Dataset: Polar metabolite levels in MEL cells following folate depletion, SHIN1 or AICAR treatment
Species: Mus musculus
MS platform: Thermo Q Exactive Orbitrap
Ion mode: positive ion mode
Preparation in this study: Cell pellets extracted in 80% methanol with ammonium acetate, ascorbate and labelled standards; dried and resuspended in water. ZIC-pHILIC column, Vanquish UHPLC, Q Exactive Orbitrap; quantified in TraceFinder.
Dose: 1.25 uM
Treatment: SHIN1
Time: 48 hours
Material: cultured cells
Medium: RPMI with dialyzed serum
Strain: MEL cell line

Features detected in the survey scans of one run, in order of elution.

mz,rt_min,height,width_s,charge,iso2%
280.072,8.48,3.9e5,15,-,-
263.057,8.48,3.8e5,16,-,-
273.072,8.48,3.6e5,14,-,-
263.087,8.48,3.1e5,20,-,-
243.061,8.48,2.5e5,11,-,-
300.071,8.48,1.8e5,18,-,-
319.023,8.51,1.6e6,16,1,6
302.053,8.51,1.3e6,18,-,-
190.071,8.51,8.8e5,18,-,-
325.032,8.51,7.4e5,14,1,-
222.998,8.51,4.5e5,9,-,-
318.027,8.51,4.1e5,16,-,-
284.077,8.51,2.7e5,15,-,-
446.077,8.51,2.7e5,17,-,-
400.126,8.51,2.6e5,10,-,-
104.111,8.51,2.3e5,9,-,-
374.156,8.51,1.9e5,14,-,-
274.056,8.51,1.9e5,16,-,-
372.141,8.53,7.9e5,15,-,-
259.093,8.53,3.2e5,22,-,-
201.016,8.55,1.6e6,14,-,-
574.095,8.55,8.6e5,16,1,-
265.112,8.55,6.6e5,19,-,-
260.161,8.55,6.2e5,13,-,-
398.093,8.55,5.2e5,16,1,-
247.140,8.55,5.1e5,14,-,-
291.119,8.55,5.0e5,19,-,-
206.066,8.55,4.6e5,18,-,-
348.140,8.55,4.3e5,15,-,-
330.130,8.55,4.2e5,13,-,-
212.105,8.55,3.9e5,9,-,-
282.119,8.55,3.6e5,11,-,-
270.119,8.55,3.1e5,13,-,-
324.093,8.55,2.9e5,17,-,-
288.072,8.55,2.9e5,14,-,-
161.056,8.55,2.7e5,16,-,-
242.066,8.55,2.3e5,16,-,-
235.081,8.55,2.2e5,18,-,-
128.071,8.55,2.2e5,30,-,-
345.188,8.55,2.1e5,16,-,-
